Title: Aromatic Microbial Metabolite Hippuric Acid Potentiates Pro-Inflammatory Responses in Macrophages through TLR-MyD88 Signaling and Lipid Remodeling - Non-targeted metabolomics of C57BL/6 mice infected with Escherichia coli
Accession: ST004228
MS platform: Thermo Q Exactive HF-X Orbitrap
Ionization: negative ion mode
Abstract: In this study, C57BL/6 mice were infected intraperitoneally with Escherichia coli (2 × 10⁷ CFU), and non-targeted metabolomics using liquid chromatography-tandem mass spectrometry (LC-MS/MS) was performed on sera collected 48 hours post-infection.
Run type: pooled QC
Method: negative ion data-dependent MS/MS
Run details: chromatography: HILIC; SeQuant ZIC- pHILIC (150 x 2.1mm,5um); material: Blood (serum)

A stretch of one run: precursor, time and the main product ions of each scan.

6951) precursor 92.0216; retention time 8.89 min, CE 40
59.967:9 60.966:7 74.991:22 75.990:100 75.994:18 92.021:7

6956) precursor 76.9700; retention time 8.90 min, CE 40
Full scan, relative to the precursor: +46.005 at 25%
59.967:2 59.985:1 76.970:100

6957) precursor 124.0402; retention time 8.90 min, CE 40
79.957:100 106.981:3 124.040:3

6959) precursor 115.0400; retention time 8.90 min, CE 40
97.931:100

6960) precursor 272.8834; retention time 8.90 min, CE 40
61.988:3 99.926:3 116.928:100 236.863:4 254.873:4 272.883:32

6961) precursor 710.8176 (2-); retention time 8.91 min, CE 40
116.072:7 127.051:33 166.061:7 184.073:35 246.109:14 398.164:7 578.262:9 692.819:10 701.813:50 710.819:100

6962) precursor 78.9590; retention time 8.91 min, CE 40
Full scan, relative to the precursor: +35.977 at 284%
78.919:11 78.959:100

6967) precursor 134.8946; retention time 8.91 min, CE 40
63.010:2 75.009:3 93.035:2 99.925:7 107.050:6 134.895:100

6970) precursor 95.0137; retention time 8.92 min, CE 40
76.970:100

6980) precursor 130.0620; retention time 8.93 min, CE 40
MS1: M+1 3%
57.302:38 64.476:46 70.361:41 88.040:100

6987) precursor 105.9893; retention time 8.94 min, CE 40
59.996:100 78.959:23 105.990:10

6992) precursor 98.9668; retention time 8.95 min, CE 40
57.034:69 71.014:100 73.945:50

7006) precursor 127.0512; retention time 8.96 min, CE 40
55.013:18 56.063:18 127.051:100

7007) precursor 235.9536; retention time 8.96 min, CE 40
61.988:100 64.937:2 116.036:11 163.020:2 169.199:3 191.849:3 220.144:3 221.151:30

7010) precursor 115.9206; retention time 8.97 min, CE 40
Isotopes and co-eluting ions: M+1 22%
90.987:3 99.926:44 115.921:100

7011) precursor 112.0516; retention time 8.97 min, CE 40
52.113:8 58.939:11 63.319:9 71.332:11 77.227:9 79.432:10 79.662:9 112.052:100

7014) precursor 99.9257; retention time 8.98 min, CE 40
94.725:3 99.926:100

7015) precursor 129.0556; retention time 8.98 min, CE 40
52.451:91 62.959:89 68.398:93 73.667:100 97.295:92

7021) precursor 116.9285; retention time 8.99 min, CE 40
54.816:3 54.886:3 55.405:3 55.940:3 56.637:3 94.236:3 100.653:3 100.926:100

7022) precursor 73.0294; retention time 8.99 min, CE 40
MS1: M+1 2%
50.773:1 73.029:100

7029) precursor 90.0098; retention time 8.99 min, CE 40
89.926:3 90.010:100

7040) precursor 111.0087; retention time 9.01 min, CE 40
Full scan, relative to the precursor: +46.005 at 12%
65.998:81 78.959:100 79.956:39 83.014:73 111.008:55

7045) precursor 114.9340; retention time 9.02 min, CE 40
71.051:4 97.931:33 114.934:100

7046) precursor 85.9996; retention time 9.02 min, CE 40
75.587:6 86.000:100

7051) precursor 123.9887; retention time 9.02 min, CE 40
79.957:100 80.965:3 94.030:6 96.046:4 109.017:3

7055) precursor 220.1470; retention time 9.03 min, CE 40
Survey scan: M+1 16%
55.036:1 55.039:1 55.044:1 55.047:1 72.003:1 137.886:1 148.053:7 161.153:1 205.123:31 220.148:100

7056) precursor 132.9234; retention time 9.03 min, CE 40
81.383:11 100.933:15 115.921:100

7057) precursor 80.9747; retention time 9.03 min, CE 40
62.964:5 78.959:100 80.975:78

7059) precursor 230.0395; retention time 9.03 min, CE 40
61.988:100 100.934:3 109.041:3 116.929:3 117.929:6 127.050:4 128.036:4 145.062:33 188.104:2 230.041:7

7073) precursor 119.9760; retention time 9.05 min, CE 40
54.897:13 56.470:13 68.426:16 79.957:100 89.291:13 119.976:79
